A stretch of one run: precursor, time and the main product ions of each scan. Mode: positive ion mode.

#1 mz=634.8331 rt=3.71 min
86.096:14  98.058:7  101.070:11
182.081:11  183.149:74  184.152:10
211.143:100  212.145:11  228.172:6
242.149:21  247.109:11  292.129:62
293.113:50  294.119:7  310.139:61
311.136:14  311.201:5  324.225:21
339.202:67  340.209:6  423.228:6
424.289:7  452.287:24  453.291:10
503.249:9  520.272:77  521.280:18
522.277:9

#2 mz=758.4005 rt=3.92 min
120.079:3  169.095:6  171.146:7
199.141:13  217.131:15  218.134:2
245.111:100  246.113:13  270.177:9
288.169:3  296.158:4  316.163:8
367.231:7  392.179:9  415.229:2
486.304:5  489.230:40  490.233:13
514.298:8  515.298:3  560.265:15
561.270:5  758.400:18

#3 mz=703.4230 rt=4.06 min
70.064:3  130.050:3  147.076:13
201.125:4  226.153:6  227.104:5
244.129:100  245.133:16  296.197:4
325.222:2  329.181:2  401.245:4
410.313:2  438.311:4  440.252:2
511.292:2  529.302:3  634.432:7
635.425:3  644.005:3  701.390:3
703.430:2

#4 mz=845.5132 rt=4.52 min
183.150:13  211.143:17  242.149:7
292.129:10  324.230:8  339.203:41
340.203:6  341.258:6  391.201:8
405.212:4  424.292:4  452.287:27
453.288:7  502.267:17  503.274:5
504.278:7  522.292:4  587.356:8
601.339:10  602.338:4  615.349:27
616.350:8  686.436:4  714.421:25
715.419:10  732.430:8  733.432:4
845.513:100

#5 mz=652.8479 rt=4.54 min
70.065:14  127.036:6  145.051:7
173.130:25  183.152:5  187.059:7
201.124:35  205.071:5  213.088:12
217.134:6  230.113:100  231.117:15
245.127:6  300.190:14  341.221:7
346.177:12  403.195:10  585.338:18
586.344:6  613.333:11

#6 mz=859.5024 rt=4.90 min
169.135:58  195.076:21  197.129:40
211.146:26  212.105:22  213.089:24
230.115:61  231.170:29  240.099:40
241.086:25  258.110:100  310.218:21
338.134:22  409.210:22  436.227:20
437.208:33  441.307:42  567.309:36
615.871:26  616.385:27  672.415:19
730.953:38  731.452:51  731.954:20
850.501:40  851.002:33  851.497:24
859.500:88

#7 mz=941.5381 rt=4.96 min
136.076:50  169.132:11  181.097:25
183.148:17  197.129:14  211.143:13
231.173:18  258.108:13  264.136:11
275.104:17  292.130:100  293.132:17
324.231:12  421.173:67  422.176:14
441.309:32  616.368:12  617.298:22
730.377:18  730.953:20  731.381:13
731.458:16  731.954:14  825.956:15
826.452:13  882.496:11  882.997:11
941.535:93

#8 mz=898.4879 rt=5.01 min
197.128:27  199.106:17  227.103:71
230.115:37  263.145:22  296.197:34
331.163:34  340.186:34  395.267:26
397.245:12  430.234:12  455.266:18
489.237:70  490.243:23  496.315:16
527.284:17  555.328:11  583.325:63
584.327:25  608.341:13  626.352:36
627.353:16  707.410:30  708.405:17
725.421:100  726.421:34  727.421:11
809.420:15

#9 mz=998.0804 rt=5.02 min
101.072:15  136.074:16  211.142:16
230.115:18  231.169:15  249.160:35
258.108:55  277.157:26  292.130:30
324.231:13  405.214:89  406.221:13
421.168:19  441.304:48  442.309:24
506.259:14  534.256:83  535.260:29
730.375:18  730.960:33  731.452:18
843.458:35  882.494:16  882.994:21
883.505:17  939.045:14  939.551:14
998.080:100

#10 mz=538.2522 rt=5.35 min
502.227:5  520.243:17  521.247:4
522.244:2  538.251:100

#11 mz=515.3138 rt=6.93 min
71.075:3  71.087:3  86.096:8
95.087:4  104.108:17  124.999:6
146.982:81  164.991:9  184.074:28
212.057:4  240.098:8  313.275:100
314.276:19  315.285:3  322.957:3
360.978:3  364.025:3  459.249:60
460.251:10  467.210:4  512.366:8
513.381:4  515.317:4

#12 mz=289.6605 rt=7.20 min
86.097:7  104.106:40  112.991:13
116.989:7  124.999:22  131.003:13
139.032:8  149.011:22  172.950:16
180.957:9  184.074:100  185.077:7
192.955:8  198.965:12  202.059:8
206.933:8  214.938:22  216.978:28
228.976:16  240.101:9  254.993:8
256.002:27  273.007:7  274.011:11

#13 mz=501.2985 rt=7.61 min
120.966:6  136.930:3  154.943:4
172.954:4  190.964:5  195.003:11
210.968:4  228.977:8  246.987:5
267.268:3  270.929:4  290.934:4
308.945:22  326.957:9  341.305:61
342.312:12  364.970:12  381.296:3
382.980:4  439.214:4  443.253:13
459.224:4  461.264:100  462.264:14
477.229:32  478.233:11  495.239:21
496.240:8

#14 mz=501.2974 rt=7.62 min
95.085:3  109.102:2  120.967:8
146.000:3  190.963:5  195.003:14
210.969:5  228.978:4  246.987:5
270.926:3  290.937:3  308.945:10
326.954:8  341.307:43  342.309:8
364.970:5  381.297:6  382.978:3
421.212:2  439.215:4  443.257:17
461.176:2  461.265:100  462.267:14
477.229:22  478.237:4  495.237:12
496.239:4

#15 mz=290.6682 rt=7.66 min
104.107:48  112.990:22  118.920:11
124.999:14  130.999:13  135.047:12
136.930:15  139.031:15  149.010:17
180.959:18  184.033:9  184.071:100
190.959:12  198.968:30  210.970:9
216.979:24  228.984:11  234.990:10

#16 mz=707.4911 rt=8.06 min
133.090:2  184.072:19  678.467:3
707.492:100

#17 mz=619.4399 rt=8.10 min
125.991:1  184.075:2  204.974:2
287.947:1  289.949:2  290.926:2
329.956:2  331.955:3  333.952:1
349.962:1  351.959:4  373.961:2
393.971:9  395.966:2  413.978:7
414.964:1  415.974:8  455.990:10
457.984:2  475.992:11  477.989:17
478.992:1  496.004:1  540.006:54
541.009:3  558.018:17  602.021:2
619.439:100

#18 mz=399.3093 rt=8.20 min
175.015:10  231.078:8  319.194:3
337.206:9  338.203:5  339.225:4
399.309:100

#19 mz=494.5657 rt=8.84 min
184.072:11  494.565:100

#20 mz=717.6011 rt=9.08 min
184.073:100  185.079:3  239.240:3
308.299:3  411.346:3  439.377:3
575.500:8  577.523:15  578.521:5
579.530:6  717.602:30

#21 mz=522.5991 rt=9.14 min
184.072:14  385.271:3  522.598:100

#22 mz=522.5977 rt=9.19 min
104.105:2  184.073:11  270.315:2
520.587:2  522.597:100

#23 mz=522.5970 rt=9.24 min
184.073:12  463.304:4  522.599:100

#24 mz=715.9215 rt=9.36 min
109.101:4  123.115:4  126.054:6
138.052:5  144.064:10  184.073:100
186.077:6  204.086:21  239.238:5
264.270:17  265.271:4  282.278:4
306.277:4  337.272:5  411.343:14
412.349:9  433.326:7  439.379:21
440.381:7  461.363:5  520.514:4
575.504:59  576.508:30  577.515:16
578.524:6  579.537:11  580.537:6
602.525:3

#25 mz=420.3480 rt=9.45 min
135.033:2  136.040:2  150.056:14
151.060:17  153.045:6  168.065:50
169.070:5  420.349:100

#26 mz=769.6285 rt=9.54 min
146.981:3  184.073:100  185.077:3
625.513:3  627.533:5  628.537:3
629.550:7  630.552:3  631.568:2
709.515:4  769.632:21

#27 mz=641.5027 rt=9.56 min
83.086:3  95.086:5  109.103:5
123.116:7  126.032:3  131.082:3
165.166:4  243.208:4  256.262:2
260.237:30  261.242:7  280.263:2
332.295:2  334.310:18  335.313:4
498.467:59  499.469:28  500.475:4
516.401:3  516.478:100  517.482:42
518.485:9  623.493:5

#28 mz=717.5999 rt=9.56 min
68.974:2  109.103:2  137.136:2
149.133:3  184.073:87  185.077:6
239.238:5  306.272:3  411.342:6
433.328:9  439.385:8  461.363:5
462.363:3  575.503:42  576.509:12
577.517:14  578.526:6  579.528:9
581.546:3  601.522:4  602.522:2
717.601:100

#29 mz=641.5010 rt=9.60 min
81.071:5  95.083:3  109.100:7
123.114:6  126.031:5  131.083:3
165.165:3  184.068:4  260.238:56
261.244:9  280.262:5  332.295:4
333.308:3  334.311:21  335.312:5
498.469:66  499.471:27  500.472:5
516.479:100  517.484:40  518.488:6
623.490:8

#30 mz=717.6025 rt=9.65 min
109.101:4  184.073:87  185.075:3
239.236:3  267.267:3  282.279:3
308.297:4  411.348:6  433.332:9
434.329:4  439.378:10  440.383:4
461.362:9  575.501:32  576.508:8
577.516:13  578.521:4  579.534:9
580.534:3  601.512:3  602.524:3
717.599:100

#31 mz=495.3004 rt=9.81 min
184.074:2  242.281:2  270.315:3
495.300:100

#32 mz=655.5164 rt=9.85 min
81.072:3  95.085:2  109.100:3
123.116:6  126.028:3  131.083:3
159.116:3  179.178:8  256.264:4
257.227:14  258.231:3  274.253:21
275.254:4  292.262:2  332.298:3
334.311:30  335.313:7  512.483:49
513.488:21  514.491:4  530.493:100
531.498:40  532.501:8  637.508:6
638.509:3

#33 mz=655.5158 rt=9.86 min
81.069:7  95.085:3  109.100:4
123.116:2  126.031:4  131.085:3
159.116:3  179.179:9  184.075:2
256.263:3  257.226:11  260.231:2
274.254:21  275.259:5  280.266:3
334.310:24  335.314:6  512.483:50
513.486:19  514.493:3  530.494:100
531.497:40  532.504:8  637.514:4
638.499:2

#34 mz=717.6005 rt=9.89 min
184.073:61  185.076:3  308.286:2
411.348:13  433.335:7  439.380:9
440.385:4  461.365:7  462.365:3
575.504:11  576.508:3  577.516:10
578.522:4  579.537:11  580.531:4
601.514:5  602.524:3  717.599:100

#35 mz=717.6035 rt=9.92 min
184.074:36  239.239:2  262.254:12
411.344:9  412.353:3  433.325:6
439.381:7  440.385:4  461.348:4
516.479:3  575.504:7  577.512:5
579.536:8  580.545:2  601.517:4
602.511:3  717.600:100

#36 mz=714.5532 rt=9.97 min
99.082:6  184.075:30  233.226:9
250.252:12  251.255:6  262.253:100
263.256:24  272.260:7  280.263:17
411.346:40  412.344:6  433.331:12
439.377:34  440.379:9  504.483:9
516.477:18  517.480:8  518.494:7
534.485:18  535.486:7  570.459:10
571.473:39  572.475:17  575.502:10
579.533:25  580.532:10  601.513:7
696.544:8

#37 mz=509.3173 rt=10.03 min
125.000:6  184.075:10  506.360:12
507.332:8  509.317:100

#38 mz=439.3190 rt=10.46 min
173.021:100  174.025:12  191.034:4
439.318:10

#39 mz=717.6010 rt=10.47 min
99.081:2  184.074:8  239.236:2
411.350:11  412.352:5  433.326:8
434.334:3  439.382:10  440.383:3
461.355:6  462.363:4  573.487:5
574.490:2  575.504:2  577.528:2
579.536:5  580.531:3  581.546:2
601.518:7  602.525:3  717.601:100

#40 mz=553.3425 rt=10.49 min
441.219:13  442.226:4  497.280:100
498.283:27  499.288:5  515.289:4
550.627:20  551.357:7  551.633:11

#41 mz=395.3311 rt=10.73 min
81.073:5  107.050:6  142.122:10
395.331:100

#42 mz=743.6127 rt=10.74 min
184.073:38  195.003:5  383.261:2
437.368:4  438.372:2  439.374:7
440.374:2  459.338:2  461.358:6
465.395:2  577.515:3  599.505:33
600.510:15  601.510:5  603.533:3
604.544:2  605.543:7  606.560:3
627.525:6  743.615:100

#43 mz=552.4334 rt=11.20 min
107.086:6  133.100:5  155.144:7
157.102:6  184.078:5  185.135:5
197.133:8  282.279:8  327.251:6
355.288:13  377.269:5  383.325:6
405.309:5  411.357:8  460.371:6
461.381:6  549.415:38  550.416:24
550.630:100

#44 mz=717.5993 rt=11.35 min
313.275:10  411.348:18  412.347:4
433.326:10  573.487:59  574.490:27
575.495:5  607.569:8  609.596:4
629.539:4  717.600:100

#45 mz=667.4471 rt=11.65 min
157.104:5  311.296:5  389.258:4
409.269:4  438.285:8  475.285:5
496.326:4  525.361:4  622.420:4
664.489:4  665.515:4  667.454:100

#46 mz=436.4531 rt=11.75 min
184.168:18  214.214:9  436.451:100

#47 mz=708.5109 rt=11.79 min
439.206:8  440.203:2  495.266:60
496.269:22  497.270:4  551.329:85
552.333:33  553.332:6  607.391:100
608.395:41  609.397:9  663.455:89
664.458:44  665.459:10  708.515:2

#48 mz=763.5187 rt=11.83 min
98.073:2  101.071:100  102.073:4
131.086:3  184.074:23  239.236:5
313.275:4  354.280:3  385.278:2
623.505:74  624.508:31  625.508:7

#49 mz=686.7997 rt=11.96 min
331.205:5  371.238:5  409.261:5
411.342:5  467.811:6  496.328:7
496.829:6  583.889:5  615.494:64
616.500:46  617.504:17  679.451:7
683.432:5  686.799:100

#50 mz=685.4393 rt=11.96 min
380.249:4  380.748:4  411.345:3
438.781:4  496.336:6  505.331:4
563.349:3  591.370:4  615.496:100
616.498:39  617.509:10  649.411:3
671.113:4  683.446:4  685.435:53

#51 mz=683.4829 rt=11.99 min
389.249:4  612.406:5  615.496:100
616.501:42

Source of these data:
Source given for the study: food metagenome
Mass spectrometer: maXis
Study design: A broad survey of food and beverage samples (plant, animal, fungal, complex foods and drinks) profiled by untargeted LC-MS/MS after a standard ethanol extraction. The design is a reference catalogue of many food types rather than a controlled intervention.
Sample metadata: material: Egg_omelet_or_scrambled_egg_made_with_butter; extract: ethanol-water (19:1); setting: solid material, frozen; method: C18 reverse phase UHPLC, ESI positive, Bruker maXis impact HD
Project: GFOP - Food - Beverage - Data set 1
Keywords: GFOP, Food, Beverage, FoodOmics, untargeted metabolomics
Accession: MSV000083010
